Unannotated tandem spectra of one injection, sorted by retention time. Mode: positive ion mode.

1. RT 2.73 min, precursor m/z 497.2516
437.2370:13 495.2410:100

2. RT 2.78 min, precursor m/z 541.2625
86.0590:1 259.1528:1 263.1423:1 269.1542:1 274.1117:1 299.1362:1 368.2003:1 373.4053:1 441.2941:1 469.1226:1 481.2606:4 482.2570:1 507.4900:1 521.1180:1 525.2807:1 530.5754:1 533.3290:1 537.8184:1 539.0621:1 539.2677:40 539.3433:1 541.2598:100

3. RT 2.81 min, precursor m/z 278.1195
139.0518:20 159.0467:23 161.0647:11 162.0671:11 168.0523:24 177.0614:10 183.0765:18 195.0552:9 196.0885:10 202.0796:9 203.0770:18 218.1068:10 227.1053:23 233.0704:15 234.0933:15 243.1705:9 247.0745:9 248.8867:10 249.1197:13 251.0759:16 255.0680:9 278.1223:100

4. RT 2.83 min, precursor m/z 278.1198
89.0588:8 145.0237:8 146.0419:16 155.0434:18 161.0630:12 163.0251:13 168.0536:8 177.0580:8 181.0657:11 183.0770:22 189.0392:14 192.0110:10 196.0846:10 197.0933:11 205.0886:8 227.0785:11 227.1040:25 233.0663:9 249.1140:16 251.0775:10 276.1543:10 278.1187:100

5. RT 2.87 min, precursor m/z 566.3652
87.0438:3 89.0596:30 133.0854:32 134.0889:2 177.1118:15 221.1376:5 265.1640:3 309.1902:3 547.3320:67 548.3355:18 549.3378:4 564.3592:100 566.3640:6

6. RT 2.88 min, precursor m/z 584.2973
525.2883:59 526.2909:10 584.2960:100

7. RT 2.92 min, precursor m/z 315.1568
89.0596:9 133.0846:5 139.0513:2 145.0175:2 152.0603:2 161.0637:2 163.0276:3 166.0933:4 181.0396:2 189.0434:4 196.0882:3 207.0528:8 218.0990:4 233.0716:4 240.1165:4 249.1174:2 251.0804:9 271.1266:3 277.0960:7 293.1455:11 295.1032:2 315.1567:100

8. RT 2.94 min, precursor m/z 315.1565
89.0603:5 133.0856:4 144.0797:2 161.0638:3 163.0271:4 166.0910:2 174.0712:2 188.1021:2 189.0437:4 196.0849:2 207.0545:6 218.0989:2 221.1407:2 233.0671:4 240.1154:3 251.0818:4 252.0849:2 271.1301:4 277.0944:4 293.1417:9 296.1809:2 315.1562:100

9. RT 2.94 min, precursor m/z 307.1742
87.0427:7 89.0589:100 90.0605:7 115.1091:8 122.0582:7 124.0774:7 131.0643:11 133.0878:47 134.0915:16 138.0907:8 144.0755:55 155.0941:9 164.0638:12 166.0917:27 168.0423:9 177.1132:26 178.1154:9 184.0883:7 191.0756:11 219.0752:11 239.1518:15 289.1376:10

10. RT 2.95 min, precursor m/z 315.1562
89.0593:11 133.0847:5 145.0152:3 161.0633:2 163.0311:5 166.0886:4 174.0715:3 177.1111:3 183.0787:2 189.0418:5 196.0872:3 207.0526:6 210.1201:2 218.0996:4 227.1034:3 233.0686:8 251.0787:8 262.1217:2 271.1291:4 277.0949:7 293.1434:14 315.1564:100

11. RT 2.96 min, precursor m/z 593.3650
87.0451:5 89.0597:55 103.0395:3 131.0699:3 133.0853:65 134.0877:4 175.0950:5 177.1114:41 178.1136:3 219.1239:2 221.1385:11 265.1642:7 309.1895:5 327.1994:3 353.2149:3 371.2260:2 397.2410:4 441.2688:3 503.3075:4 547.3307:4 591.3585:100 593.3658:5

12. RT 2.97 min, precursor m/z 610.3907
87.0442:4 89.0595:28 133.0854:27 177.1112:11 221.1381:2 265.1633:2 591.3580:40 592.3605:10 593.3620:2 608.3853:100 610.3911:6

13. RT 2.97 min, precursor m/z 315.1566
89.0588:14 133.0855:12 142.1220:3 144.0773:8 151.1063:3 177.1136:8 181.0375:4 188.1019:4 189.0427:3 196.0847:10 207.0559:9 210.1141:4 225.0631:5 233.0693:4 249.1158:7 251.0787:8 277.0985:13 284.1022:3 293.1427:17 296.1810:8 307.1731:5 315.1577:100

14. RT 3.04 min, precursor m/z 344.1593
87.0449:16 89.0598:30 91.0552:9 102.0678:10 103.0422:21 103.0745:11 159.0451:9 161.0477:11 163.1587:9 168.0459:10 173.0798:13 177.1185:16 182.0579:9 188.1013:13 190.0616:12 192.0816:11 201.0817:10 251.0812:20 293.1406:15 325.6848:11 336.1734:15 344.1587:100

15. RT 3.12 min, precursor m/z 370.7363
80.0543:6 87.0428:8 89.0596:100 90.0632:6 102.0677:16 124.0803:18 131.0697:4 133.0854:90 134.0879:5 146.0932:7 155.0978:24 175.0961:4 177.1118:71 188.1007:5 195.1230:4 199.1254:23 221.1386:27 243.1513:11 265.1653:7 340.2106:4 362.2232:21 362.7239:7

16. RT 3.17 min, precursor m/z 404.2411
89.0596:100 90.0614:8 133.0854:63 134.0882:12 144.0773:31 166.0899:32 177.1116:43 178.1132:8 188.1031:41 199.1232:8 210.1181:25 221.1388:8 232.1295:26 240.1108:7 254.1416:20 265.1641:5 276.1521:7 384.7419:19 385.2408:5 395.2281:39 395.7284:22 396.2369:6

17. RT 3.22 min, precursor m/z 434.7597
89.0597:100 133.0841:50 144.0775:16 165.1043:13 173.0811:12 177.1138:38 205.0180:13 219.1269:16 221.1386:14 231.0340:12 241.1415:23 253.1287:15 263.1465:13 285.1610:15 403.2102:58 405.1273:17 414.1997:23 415.1837:15 415.2546:15 429.7577:12 432.2702:13 433.2110:16

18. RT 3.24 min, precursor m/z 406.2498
80.0554:10 87.0443:4 89.0594:100 90.0626:5 102.0684:21 103.0379:3 107.0697:5 124.0800:14 133.0864:79 134.0868:5 146.0932:10 155.1004:19 156.1069:4 164.1073:4 168.1079:7 175.0967:5 177.1123:59 199.1255:18 221.1379:13 243.1490:6 265.1636:8 403.7090:4

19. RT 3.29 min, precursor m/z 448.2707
80.0548:9 87.0457:9 89.0597:100 90.0631:9 102.0689:6 133.0864:67 134.0896:9 144.0771:21 166.0909:11 177.1101:38 188.1039:32 199.1255:6 210.1155:19 221.1364:17 232.1323:17 265.1646:6 276.1560:16 428.7651:16 436.7676:7 437.2746:11 439.2537:36 439.7558:30

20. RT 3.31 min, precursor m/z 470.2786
80.0548:9 87.0430:13 89.0597:94 124.0805:9 133.0847:100 144.0773:27 155.0968:8 166.0899:16 177.1117:43 188.1029:27 210.1149:21 221.1390:18 232.1286:13 243.1490:9 254.1418:15 276.1573:17 450.2744:28 450.7794:20 458.7937:21 459.2932:24 461.2664:57 461.7669:16

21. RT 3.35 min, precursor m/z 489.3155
89.0598:78 102.0688:12 117.0949:6 133.0852:100 144.0745:8 155.0979:16 177.1117:45 188.1029:10 199.1261:21 210.1150:8 221.1359:22 243.1512:14 254.1447:6 265.1645:9 472.2928:30 472.7882:8 480.8040:51 481.3011:17 481.8069:9 483.2810:29 483.7852:8 487.2407:8

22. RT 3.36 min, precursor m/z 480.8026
80.0563:8 87.0417:8 89.0593:97 90.0639:6 102.0663:10 133.0850:100 134.0926:10 144.0791:9 155.0992:32 177.1121:86 188.1032:13 199.1235:32 210.1176:12 221.1382:31 222.1426:6 243.1535:14 265.1647:13 287.1852:6 309.1930:6 472.2861:11 472.7945:7 479.2443:18

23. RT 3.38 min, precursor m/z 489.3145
89.0596:79 131.0695:15 133.0852:100 155.1016:18 166.0916:17 177.1124:67 188.1019:15 199.1237:22 210.1162:22 221.1392:29 232.1290:28 265.1595:26 349.1377:25 350.1426:13 472.2921:22 472.7895:35 480.8027:58 481.3036:31 481.8025:13 483.2788:33 483.7814:19 487.2594:13

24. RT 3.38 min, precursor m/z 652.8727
87.0458:23 89.0600:99 131.0717:16 133.0850:75 177.1080:18 277.0964:14 283.1728:13 349.1846:20 393.2176:14 481.2587:16 633.3714:51 633.8646:31 634.3745:18 641.8859:68 642.3814:41 642.8989:16 644.3635:100 644.8688:40 645.3677:21 650.3959:30 650.8932:15 652.8655:46

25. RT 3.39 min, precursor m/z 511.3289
89.0595:63 133.0852:100 144.0768:8 166.0911:9 177.1108:43 188.1028:11 199.1311:9 210.1198:14 221.1395:35 232.1334:11 243.1544:12 254.1420:9 265.1604:8 295.6878:8 494.3040:25 494.8014:17 502.8147:49 503.3217:30 503.8243:14 505.2933:41 505.7986:9 511.3337:12

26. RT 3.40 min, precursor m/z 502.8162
80.0563:8 87.0461:9 89.0594:99 124.0798:11 131.0685:10 133.0850:100 134.0877:8 146.0937:7 155.0997:15 166.0925:13 168.1069:14 175.0963:6 177.1112:51 199.1298:10 221.1395:57 232.1297:20 243.1497:18 353.2161:13 480.8026:7 494.3026:19 494.8087:9 501.2628:16

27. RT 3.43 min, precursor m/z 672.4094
89.0596:65 133.0847:52 177.1102:30 199.1022:13 221.1381:17 305.1635:16 331.1688:13 349.1811:16 393.2109:13 481.2708:15 525.2875:13 569.3112:15 655.3768:50 655.8837:26 656.3799:17 663.9009:100 664.4011:59 664.8987:21 666.3804:46 666.8756:22 667.3965:14 672.4097:42

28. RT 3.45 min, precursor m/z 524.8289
80.0562:6 87.0430:12 89.0593:90 107.0710:9 133.0851:100 134.0900:13 155.0977:15 166.0900:7 175.0932:7 177.1113:62 199.1268:15 210.1138:8 221.1395:50 243.1533:24 254.1399:12 265.1649:15 274.1843:8 309.1902:7 327.1986:7 516.3172:14 516.8204:8 523.2815:8

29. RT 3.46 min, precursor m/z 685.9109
87.0428:19 89.0610:40 99.0441:16 133.0843:100 177.1118:36 239.1555:16 338.6874:12 351.2010:12 371.2313:11 375.1931:11 384.1429:13 415.2519:11 416.2705:13 435.2215:15 437.2254:11 483.1383:11 651.3090:13 677.3837:19 677.9390:21 678.3922:14 679.4058:14 685.9125:63

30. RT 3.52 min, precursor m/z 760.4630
87.0439:26 89.0586:84 133.0849:81 155.0689:15 177.1125:51 233.0681:14 287.1474:29 349.1891:14 375.2057:19 393.2049:14 419.2296:15 437.2384:21 481.2570:21 525.2873:14 743.4326:34 751.9574:100 752.4513:82 752.9508:27 754.4317:62 754.9253:42 755.4322:18 760.4658:88

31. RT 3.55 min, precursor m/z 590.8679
87.0447:18 89.0597:100 90.0629:10 102.0682:15 131.0687:10 133.0852:92 134.0893:10 166.0899:19 177.1116:49 178.1121:9 199.1261:11 221.1386:42 243.1529:12 265.1621:20 283.1758:11 295.6874:11 371.2235:10 552.2383:19 570.2517:12 582.3542:12 589.3215:17 590.8682:18

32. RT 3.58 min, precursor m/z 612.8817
87.0449:19 89.0605:90 102.0685:11 124.0797:6 131.0713:11 133.0854:100 144.0783:9 155.0996:13 175.0936:7 177.1128:44 199.1257:8 210.1193:12 221.1404:23 232.1295:12 243.1513:14 265.1652:15 276.1500:7 317.7101:11 604.8738:10 609.3413:7 611.3293:17 612.8807:30

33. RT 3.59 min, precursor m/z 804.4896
89.0600:38 133.0844:83 155.0715:13 177.1091:11 221.1390:12 263.1358:13 283.1768:12 305.1607:14 331.1731:16 375.2032:14 437.2406:12 459.2863:12 481.2674:20 550.9218:12 569.3138:15 570.3190:16 795.9705:47 796.4592:20 796.9843:49 798.4554:37 798.9630:16 804.4872:100

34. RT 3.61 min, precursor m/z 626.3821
89.0604:45 103.0377:6 124.0820:13 133.0858:60 155.0974:12 177.1101:41 199.1259:18 221.1382:9 243.1516:14 265.1635:11 287.1834:6 329.9586:6 456.9915:6 477.9899:6 615.8618:8 619.8772:8 622.0224:11 623.0286:100 623.3444:7 623.8690:21 624.0342:33 624.3748:21

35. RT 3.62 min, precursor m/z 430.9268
80.0541:33 89.0586:100 122.0652:19 124.0789:47 133.0832:49 134.0901:32 146.0903:42 155.1060:20 168.1058:20 177.1122:62 199.1262:18 200.1272:20 210.1127:30 219.1115:18 221.1462:44 234.1243:20 249.1488:24 263.1182:19 280.9320:25 332.6721:19 365.1499:20 396.2180:25

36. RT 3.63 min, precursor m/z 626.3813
87.0451:4 89.0596:12 133.0850:24 175.0907:6 177.1135:24 199.1231:5 212.9092:3 221.1348:10 243.1550:4 245.9368:6 265.1664:7 267.9383:4 289.9408:3 351.9567:5 477.9989:3 541.0056:6 559.0076:4 622.0306:11 623.0334:100 623.8746:5 624.0328:40 624.3737:5

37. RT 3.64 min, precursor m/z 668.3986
89.0591:71 102.0694:10 124.0813:13 133.0836:83 155.1003:10 166.0902:10 177.1126:50 193.0490:16 221.1315:14 252.1602:10 265.1692:14 406.2436:10 656.9064:61 657.4106:25 657.9025:12 658.4088:15 659.3896:22 659.8913:15 665.4237:100 665.9232:47 666.4216:36 668.4019:39

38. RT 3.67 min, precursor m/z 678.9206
87.0448:12 89.0595:80 133.0867:100 142.1484:9 155.0962:13 175.0971:11 177.1118:58 199.1298:19 221.1337:9 295.6911:17 317.7043:20 320.6843:10 327.1982:15 433.2850:10 611.3179:11 660.4908:9 670.8925:9 671.4180:11 676.2390:10 676.8965:12 677.3649:28 678.9211:56

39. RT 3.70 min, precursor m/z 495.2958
89.0599:3 133.0846:2 243.1528:2 396.3258:50 397.3295:15 414.3368:100 415.3395:26 416.3444:6 495.2948:23

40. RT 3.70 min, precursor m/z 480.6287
89.0593:74 102.0696:16 133.0854:100 155.0991:11 164.9816:7 166.0924:16 177.1110:40 188.1033:9 199.1265:8 204.7710:10 210.1181:24 219.1228:7 221.1313:13 232.1296:21 235.7956:8 252.1404:8 255.0532:7 265.1573:12 283.1761:10 288.1699:7 467.9638:8 469.2716:7

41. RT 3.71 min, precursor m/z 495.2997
89.0600:18 102.0672:2 124.0790:2 133.0854:20 144.0755:3 166.0906:6 177.1100:14 188.1042:5 199.1254:5 210.0947:2 210.1170:5 221.1382:7 232.1240:2 243.1524:3 396.3253:44 397.3292:7 398.3344:2 414.3369:100 415.3406:22 416.3477:3 489.2690:3 495.2961:32

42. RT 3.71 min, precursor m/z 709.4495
87.0429:30 89.0611:61 103.1368:13 133.0847:96 146.0933:11 175.1064:13 177.1111:32 193.0538:11 199.1240:26 204.0919:13 204.1669:11 241.1443:11 332.2090:11 470.9003:12 686.2797:13 700.9225:32 701.4318:25 703.9207:21 706.4509:100 707.3888:12 707.4524:56 709.4490:61

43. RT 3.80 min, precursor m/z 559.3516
89.0583:8 125.0944:3 133.0855:12 144.0742:8 189.1130:6 197.1195:6 215.1270:100 216.1328:10 259.1548:15 260.1591:4 261.1553:3 285.1655:4 303.1792:15 347.2106:5 375.1941:3 523.3091:19 524.2983:4 540.9677:4 541.3220:32 542.3296:13 557.3132:4 559.3516:15

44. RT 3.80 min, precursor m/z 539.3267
87.0425:10 89.0598:57 117.0905:8 124.0781:14 132.0752:10 133.0848:100 148.0061:17 177.1134:32 178.1170:13 199.1247:8 215.1276:48 221.1365:18 232.1279:11 243.1542:19 259.1524:14 413.2628:11 484.2419:18 520.2644:12 523.3183:11 533.6489:14 535.6459:8 537.2645:9

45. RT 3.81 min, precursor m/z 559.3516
87.0447:4 89.0615:9 125.0946:3 133.0854:10 151.1097:3 177.1125:6 197.1191:6 215.1276:100 216.1327:12 221.1408:4 259.1523:13 303.1827:11 347.2057:4 435.2516:4 523.3130:24 524.3259:4 525.2958:4 541.3236:14 542.3154:6 543.2071:3 555.9927:3 559.3546:9

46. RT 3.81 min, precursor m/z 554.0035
89.0592:37 131.0667:20 133.0848:74 134.0866:24 144.0787:21 166.0916:37 177.1140:74 188.1052:31 197.1163:23 199.1254:28 215.1280:100 221.1376:39 254.1428:18 265.1640:27 295.6896:20 303.1815:20 500.2143:45 518.2280:40 523.3225:19 536.2292:34 538.2866:26 552.2554:21

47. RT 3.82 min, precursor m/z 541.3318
87.0457:16 89.0587:91 124.0815:43 133.0850:100 146.0936:26 155.0976:35 166.0913:15 177.1125:71 199.1271:25 215.1284:36 216.1333:24 221.1379:51 232.1275:24 243.1470:13 279.8218:18 300.8514:14 484.2492:15 502.2515:17 520.2651:31 523.3216:31 538.2855:59 539.2790:21

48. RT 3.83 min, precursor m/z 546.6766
89.0598:64 90.0617:8 103.0399:14 111.0414:8 124.0795:24 133.0847:100 135.8325:8 144.0883:9 146.0587:10 146.0913:12 151.1050:8 155.0985:16 159.0985:8 167.0981:11 177.1106:28 186.0530:9 221.1427:8 286.1970:10 340.7126:8 358.2092:8 385.1467:11 501.1455:9

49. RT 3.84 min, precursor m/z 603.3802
89.0593:8 125.0982:6 131.0698:4 133.0854:19 171.1017:3 180.1024:5 197.1177:6 215.1280:100 216.1275:8 241.1454:5 259.1530:21 260.1558:7 301.1557:7 303.1769:14 317.1472:3 348.2089:4 554.2427:5 567.3401:9 568.3472:6 585.3469:18 586.3506:5 603.3757:24

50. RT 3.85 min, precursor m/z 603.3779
89.0579:9 115.0736:4 133.0849:9 197.1153:8 215.1282:100 216.1327:17 242.1419:3 248.8009:3 259.1532:20 260.1578:3 285.1646:3 303.1791:11 317.1544:4 329.2014:3 347.2068:6 409.2061:3 479.3213:3 567.3323:16 568.3364:5 585.3447:19 586.3568:6 603.3801:20

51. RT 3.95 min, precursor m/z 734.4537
89.0589:8 133.0881:9 135.1160:3 177.1062:6 189.1162:4 197.1525:5 215.1277:95 216.1293:9 259.1552:26 260.1459:4 303.1822:11 305.1897:5 325.1922:4 333.1409:4 347.2062:7 391.2353:4 430.3476:3 483.1906:4 699.4086:4 717.4176:7 718.4418:4 734.4562:100

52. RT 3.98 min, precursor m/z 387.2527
159.1178:12 169.0972:36 195.1161:13 197.1285:20 198.1347:13 209.1301:14 215.1430:13 243.1378:32 249.1539:14 284.2451:13 323.2339:28 324.2332:16 333.2253:15 335.2346:27 341.2417:30 351.2288:44 352.2408:12 353.2346:14 369.2407:77 370.2455:18 371.2628:19 387.2484:100

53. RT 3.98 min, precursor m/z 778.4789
89.0594:26 97.1018:4 125.0980:5 133.0880:7 135.1176:4 151.1143:5 177.0727:5 214.2463:5 215.1268:100 216.1296:14 217.1324:5 241.1478:6 259.1534:31 329.1894:4 347.2078:9 377.1673:4 391.2383:4 481.2519:4 545.2484:4 761.4688:10 762.4442:5 778.4846:80

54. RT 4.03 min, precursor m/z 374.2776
119.0854:15 131.0860:5 141.0708:4 142.0768:4 145.1033:8 147.1178:4 159.1187:5 175.1160:3 175.1492:7 193.1266:6 207.1356:4 213.1619:10 214.1647:5 227.1803:9 245.1535:3 247.1698:11 319.2476:6 337.2550:5 355.2630:100 356.2650:28 357.2664:4 374.2743:8

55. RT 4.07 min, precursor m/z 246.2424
81.0701:5 107.0831:5 117.0680:6 124.0870:11 146.0848:5 147.1117:7 167.1473:7 217.1169:5 224.1179:5 228.2309:4 237.0802:5 242.9312:5 246.2438:100

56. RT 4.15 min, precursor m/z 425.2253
125.0797:51 151.0410:51 173.1009:42 173.9476:37 209.2449:42 213.1102:42 238.1678:66 305.2273:44 324.2455:54 345.2025:37 352.2350:97 354.2469:41 357.2103:36 367.1729:40 369.2439:69 370.2395:100 382.0774:44 387.2390:40 388.2462:74 406.2659:51 414.1507:44 423.1787:60

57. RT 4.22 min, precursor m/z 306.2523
80.0495:100 84.9598:36 107.0820:64 117.0885:36 144.0869:43 148.0793:57 150.0252:30 159.0787:48 179.1226:63 185.0396:43 185.1292:64 195.1156:38 207.0694:32 221.0798:46 247.1388:50 254.0374:43 254.1986:43 258.2368:36 267.9547:75 272.1608:80 288.1139:55

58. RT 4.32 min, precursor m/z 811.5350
243.1387:13 245.1528:12 271.1682:11 307.2409:9 317.2271:7 335.2355:25 351.2313:19 353.2466:100 354.2507:23 369.2423:51 370.2445:15 371.2583:41 372.2608:9 387.2537:35 388.2565:10 389.2676:61 390.2737:14 405.2633:49 406.2667:14 407.2791:49 408.2825:15 811.5322:10

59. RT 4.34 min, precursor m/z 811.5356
243.1376:25 245.1519:7 271.1683:6 307.2433:11 323.2370:10 335.2372:19 351.2320:20 353.2474:84 354.2496:15 369.2424:56 370.2460:14 371.2566:36 372.2577:7 387.2523:42 388.2566:11 389.2677:55 390.2723:13 405.2633:85 406.2656:23 407.2787:100 408.2829:30 811.5341:8

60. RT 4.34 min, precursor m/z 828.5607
243.1368:15 335.2342:11 351.2326:19 353.2483:43 369.2422:46 370.2457:16 371.2574:17 387.2525:32 388.2564:8 389.2686:28 405.2646:41 406.2655:12 407.2801:48 408.2816:14 422.2891:98 423.2943:26 424.3049:40 427.2460:100 428.2480:16 429.2614:28 627.3710:10 628.3822:10

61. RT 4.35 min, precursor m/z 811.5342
213.1649:5 243.1382:22 307.2417:11 323.2354:10 333.2201:6 335.2360:15 351.2317:19 353.2462:67 354.2505:16 369.2413:46 370.2469:17 371.2565:36 372.2631:7 387.2509:34 388.2567:8 389.2684:40 390.2726:12 405.2618:82 406.2673:22 407.2787:100 408.2827:24 811.5337:6

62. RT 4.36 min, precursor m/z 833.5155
353.2469:15 354.2543:5 371.2558:7 389.2707:11 390.2716:5 407.2789:21 408.2821:8 422.2914:5 423.2878:4 424.3037:13 425.3066:4 427.2446:100 428.2497:18 429.2607:74 430.2641:19 431.2631:5 447.2716:4 627.3709:3 627.8761:3 628.3866:3 831.4979:7 833.5140:13

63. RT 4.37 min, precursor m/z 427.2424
145.0457:2 164.1102:2 210.1339:3 241.1580:2 244.1382:3 252.1915:3 253.1581:3 257.1537:3 280.1844:2 335.2294:2 336.2432:6 353.2423:8 354.2475:10 369.2394:2 371.2582:2 372.2570:3 389.2556:2 390.2696:5 406.8705:2 408.2803:4 424.7398:3 427.2450:100

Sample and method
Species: Homo sapiens
Mass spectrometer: maXis
Preparation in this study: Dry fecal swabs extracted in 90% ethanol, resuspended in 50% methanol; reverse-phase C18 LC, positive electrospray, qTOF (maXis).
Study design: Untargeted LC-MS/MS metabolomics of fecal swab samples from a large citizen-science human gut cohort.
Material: feces
Clinical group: healthy
Extract: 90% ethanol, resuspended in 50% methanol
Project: AmericanGut3K dataset
